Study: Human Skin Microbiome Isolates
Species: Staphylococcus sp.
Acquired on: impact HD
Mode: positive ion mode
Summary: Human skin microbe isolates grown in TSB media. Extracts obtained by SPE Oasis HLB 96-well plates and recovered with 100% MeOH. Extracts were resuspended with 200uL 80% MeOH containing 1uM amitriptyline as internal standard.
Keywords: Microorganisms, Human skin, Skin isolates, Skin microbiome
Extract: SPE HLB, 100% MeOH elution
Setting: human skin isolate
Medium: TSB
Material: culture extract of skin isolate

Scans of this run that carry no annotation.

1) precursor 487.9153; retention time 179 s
116.0397 100
129.0729 58
227.0846 48
226.1364 45
169.1095 39
70.0266 36
84.0445 35
136.0475 31
120.0509 27
245.1118 24

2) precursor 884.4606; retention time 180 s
884.4598 100
171.0524 57
189.0653 40
155.0560 40
129.0733 35
710.3544 33
244.1124 30
516.2816 29
70.0262 28
226.0992 27

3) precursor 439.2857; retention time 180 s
183.1265 100
211.1243 78
229.1364 40
70.0264 19
116.0398 16
184.1299 15
326.1960 12
86.0607 12
212.1272 12
324.2166 9

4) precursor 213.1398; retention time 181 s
140.1161 100
72.0417 45
114.0599 26
168.1142 22
86.0602 20
185.1433 15
100.0418 14
70.0255 14
154.0478 12
213.1393 12

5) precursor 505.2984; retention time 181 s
136.0476 100
229.1365 84
244.1488 67
337.2129 63
155.0558 63
217.1143 52
183.1267 50
70.0264 39
365.2090 30
252.1182 27

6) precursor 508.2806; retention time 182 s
229.1363 100
136.0475 63
244.1487 45
337.2130 38
217.1143 35
365.2091 25
155.0559 24
183.1266 23
70.0265 22
230.1395 19

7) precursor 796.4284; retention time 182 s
520.2733 100
339.1922 56
310.1271 50
292.1157 40
183.1266 40
293.1003 36
521.2768 35
211.1243 28
249.1434 15
277.1398 14

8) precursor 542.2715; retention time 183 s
263.1235 100
169.1098 33
70.0264 25
206.0971 23
226.1364 18
136.0474 18
264.1267 18
129.0732 17
197.1072 15
120.0506 15

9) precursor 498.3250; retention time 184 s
155.0558 100
127.0573 49
268.1498 28
240.1530 24
156.0586 10
183.1265 9
339.2276 9
70.0261 8
86.0609 6
269.1531 5

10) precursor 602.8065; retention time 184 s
227.0843 100
116.0395 84
226.1365 47
217.1137 42
376.1607 38
245.1099 31
120.0506 26
136.0477 24
70.0265 24
104.0202 24

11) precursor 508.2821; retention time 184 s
155.0557 100
136.0475 66
183.1266 62
127.0570 56
244.1484 55
217.1142 51
337.2116 45
70.0264 43
120.0500 39
229.1360 38

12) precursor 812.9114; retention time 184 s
263.1234 100
812.9110 80
264.1257 14
405.1730 12
70.0264 12
681.8431 11
326.1599 11
166.0620 10
129.0740 10
682.3447 10

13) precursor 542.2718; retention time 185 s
263.1235 100
169.1095 35
70.0264 28
129.0736 20
136.0474 20
264.1268 19
197.1069 19
226.1366 17
120.0504 16
206.0980 14

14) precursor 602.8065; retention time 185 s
136.0474 100
227.0844 86
116.0397 80
217.1142 63
159.0874 60
245.1112 48
226.1359 46
376.1602 40
244.1490 36
120.0501 35

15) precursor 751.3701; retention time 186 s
489.2305 100
263.1235 97
751.3685 81
326.1597 61
261.1078 58
233.1103 37
197.1073 37
166.0620 35
169.1096 32
360.1823 30

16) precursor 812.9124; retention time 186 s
641.3880 100
330.1924 87
312.1797 81
482.2928 54
431.2444 38
263.1234 35
812.9098 28
642.3893 28
211.1245 20
294.1682 17

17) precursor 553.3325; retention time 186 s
326.1957 100
229.1364 92
200.1184 27
327.1993 24
70.0266 15
230.1403 15
183.1263 14
263.1233 14
86.0607 11
360.1819 11

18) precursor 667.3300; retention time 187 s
227.0842 100
116.0395 91
217.1140 85
233.0775 75
226.1368 54
245.1100 49
185.0698 46
537.2836 29
70.0262 28
167.0573 28

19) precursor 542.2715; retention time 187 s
263.1234 100
169.1096 35
70.0265 30
129.0733 23
136.0478 21
120.0502 21
197.1076 19
226.1353 18
264.1277 18
199.1231 15

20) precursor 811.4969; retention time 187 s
330.1913 100
312.1794 92
641.3875 70
263.1240 60
211.1252 38
482.2935 38
431.2446 32
642.3894 31
183.1267 31
294.1687 26

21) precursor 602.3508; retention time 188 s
279.1193 100
211.1240 56
183.1265 50
280.1235 19
70.0265 19
136.0473 19
86.0606 13
602.3508 12
197.1065 11
263.1239 11

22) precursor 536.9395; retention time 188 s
263.1234 100
169.1095 24
129.0732 23
226.1364 21
70.0264 19
264.1265 19
389.1779 16
84.0446 14
136.0476 13
217.1140 12

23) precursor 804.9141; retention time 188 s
263.1235 100
804.9131 77
264.1266 18
389.1773 17
166.0620 12
129.0732 11
633.3115 9
588.3016 8
226.1369 7
240.1168 7

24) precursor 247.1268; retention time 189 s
120.0503 100
174.1036 57
113.0029 18
103.0213 13
156.0635 10
105.0373 8
72.0421 7
117.0395 6
121.0530 6
175.1090 5

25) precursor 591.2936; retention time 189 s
263.1234 100
70.0264 25
226.1363 24
169.1096 23
264.1272 22
129.0734 20
197.1070 18
136.0474 16
120.0507 15
326.1585 12

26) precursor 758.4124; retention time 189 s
344.1714 100
227.0845 31
588.3012 28
217.1137 23
345.1737 21
245.1111 17
263.1234 15
302.1591 13
199.0867 11
120.0505 11

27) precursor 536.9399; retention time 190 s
263.1234 100
169.1095 27
129.0732 25
70.0263 24
226.1365 23
264.1266 19
84.0447 17
389.1776 17
136.0476 14
217.1139 14

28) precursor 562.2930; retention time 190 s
263.1234 100
264.1265 20
120.0505 19
536.2841 19
226.1364 17
206.0973 16
70.0264 13
326.1596 11
166.0617 11
229.1364 10

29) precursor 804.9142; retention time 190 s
263.1237 100
804.9126 67
264.1271 17
389.1775 16
129.0728 12
166.0619 12
633.3094 9
240.1168 9
226.1362 8
326.1601 7

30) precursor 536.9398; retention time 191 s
263.1232 100
229.1364 32
211.1241 30
169.1094 28
129.0732 27
215.1188 26
70.0265 24
226.1366 23
264.1267 20
389.1773 17

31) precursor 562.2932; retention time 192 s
263.1234 100
120.0504 17
264.1269 17
226.1364 17
70.0262 15
169.1093 13
326.1595 12
536.2828 12
166.0614 10
217.1142 10

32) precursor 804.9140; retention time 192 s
263.1237 100
804.9129 62
389.1780 18
264.1269 18
129.0730 13
166.0619 13
226.1370 11
633.3133 9
240.1173 8
326.1605 8

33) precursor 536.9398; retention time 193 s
263.1234 100
169.1094 29
215.1192 27
129.0731 26
70.0265 25
211.1239 23
229.1365 22
226.1366 22
84.0447 18
264.1264 18

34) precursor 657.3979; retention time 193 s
360.1822 100
263.1235 49
361.1853 26
199.1228 14
171.1253 8
264.1271 8
197.1073 5
459.2548 4
195.0914 3
362.1879 3

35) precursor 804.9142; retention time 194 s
263.1233 100
804.9133 58
264.1261 17
389.1775 16
351.1927 15
129.0729 15
166.0618 13
226.1375 11
379.1896 11
802.9438 9

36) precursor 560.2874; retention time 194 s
263.1234 100
120.0504 24
70.0265 23
169.1089 21
226.1364 20
264.1263 18
136.0475 13
129.0733 13
84.0449 13
197.1071 12

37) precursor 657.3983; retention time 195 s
360.1823 100
263.1236 58
361.1856 26
199.1233 18
171.1252 10
264.1268 10
197.1073 6
70.0263 4
169.1093 4
195.0917 4

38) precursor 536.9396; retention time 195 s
263.1234 100
129.0731 29
169.1093 28
226.1365 26
70.0263 22
264.1263 20
136.0476 18
84.0447 16
197.1071 15
120.0502 14

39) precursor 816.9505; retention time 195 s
816.9507 100
351.1933 79
379.1892 53
478.2622 50
450.2663 25
266.0985 20
352.1963 17
479.2660 16
380.1920 12
183.1269 10

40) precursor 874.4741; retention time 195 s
874.4716 100
351.1927 58
478.2627 46
379.1898 46
450.2674 21
266.0990 15
263.1238 14
479.2656 14
352.1957 11
183.1263 9

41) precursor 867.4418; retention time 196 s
426.1709 100
525.2426 61
230.0953 37
427.1740 24
526.2463 20
638.3291 16
497.2469 14
298.1062 11
343.1882 11
297.1060 10

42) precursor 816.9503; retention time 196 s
351.1931 100
816.9501 84
478.2607 60
379.1890 59
266.0976 29
450.2668 28
352.1959 22
230.0955 20
479.2657 19
183.1266 15

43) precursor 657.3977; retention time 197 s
360.1823 100
263.1236 59
361.1856 28
199.1229 16
264.1267 10
171.1251 9
169.1098 6
197.1069 6
70.0264 6
226.1359 5

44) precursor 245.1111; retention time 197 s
230.0867 100
136.0353 69
245.1118 67
151.0601 27
175.0626 14
229.0791 13
120.0506 12
107.0167 10
137.0411 10
231.0891 9

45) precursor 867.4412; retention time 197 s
426.1707 100
525.2425 56
263.1228 51
230.0949 39
427.1749 30
120.0496 23
526.2478 21
226.0998 17
70.0268 17
129.0735 16

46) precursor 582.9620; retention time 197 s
263.1233 100
70.0266 22
226.1371 21
110.0392 20
169.1095 19
264.1263 16
129.0730 15
326.1593 13
266.1460 12
136.0475 12

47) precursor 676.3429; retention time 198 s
263.1236 100
264.1268 19
376.1606 15
226.1368 13
676.3423 12
166.0619 11
217.1144 10
70.0265 9
120.0506 9
104.0202 7

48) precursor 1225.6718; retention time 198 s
1225.6708 100
608.3776 22
365.2098 16
337.2130 12
609.3766 8
244.1492 5
217.1143 5
360.1843 5
341.1731 4
471.2204 4

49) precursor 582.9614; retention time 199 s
263.1234 100
110.0393 24
226.1369 21
169.1095 21
129.0732 20
264.1270 19
70.0265 18
326.1598 14
136.0477 13
266.1459 12

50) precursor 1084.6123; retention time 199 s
360.1824 100
725.4219 57
707.4116 23
726.4241 23
361.1849 21
1084.6122 18
626.3510 17
263.1236 13
395.2578 11
296.1834 10

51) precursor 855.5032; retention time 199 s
360.1824 100
397.2370 36
496.3090 33
361.1854 23
298.1631 21
263.1237 20
855.5023 15
497.3123 10
296.1837 8
398.2404 8

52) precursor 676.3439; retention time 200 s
263.1234 100
460.2867 19
189.0650 17
488.2821 16
264.1270 16
376.1605 15
375.1941 15
226.1365 13
120.0505 11
166.0620 11

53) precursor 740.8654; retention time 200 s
263.1233 100
217.1142 20
264.1267 17
233.0775 16
226.1366 14
714.3843 13
245.1114 12
610.8195 10
166.0617 10
185.0695 9

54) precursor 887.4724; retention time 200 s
887.4713 100
480.2776 53
365.2092 46
337.2126 35
772.4062 14
481.2802 13
627.3509 10
261.1074 9
366.2124 9
183.1267 8

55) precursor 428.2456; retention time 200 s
298.1631 100
397.2363 95
263.1237 79
197.1071 49
199.0869 44
296.1832 43
70.0264 37
169.1092 35
360.1820 32
171.0892 29

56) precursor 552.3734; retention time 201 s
229.1363 100
211.1242 48
183.1265 37
230.1395 16
70.0264 10
324.2164 10
552.3735 9
212.1274 7
86.0606 6
342.2286 5

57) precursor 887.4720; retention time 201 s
887.4710 100
480.2775 59
365.2095 50
337.2129 37
481.2804 15
772.4057 14
627.3495 11
366.2128 10
261.1077 10
183.1268 9

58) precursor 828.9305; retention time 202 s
341.1713 100
244.1123 25
673.3389 24
434.1977 20
342.1741 19
226.1001 18
526.2667 12
644.3403 11
674.3429 10
645.3438 10

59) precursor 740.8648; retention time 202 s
263.1233 100
217.1143 21
264.1267 18
226.1365 14
233.0778 14
714.3832 12
351.1919 11
245.1119 9
70.0268 9
166.0620 9

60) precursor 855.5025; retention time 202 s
360.1822 100
397.2371 36
496.3100 33
263.1236 25
361.1851 23
298.1635 18
855.5005 14
497.3123 10
296.1837 9
341.1714 8
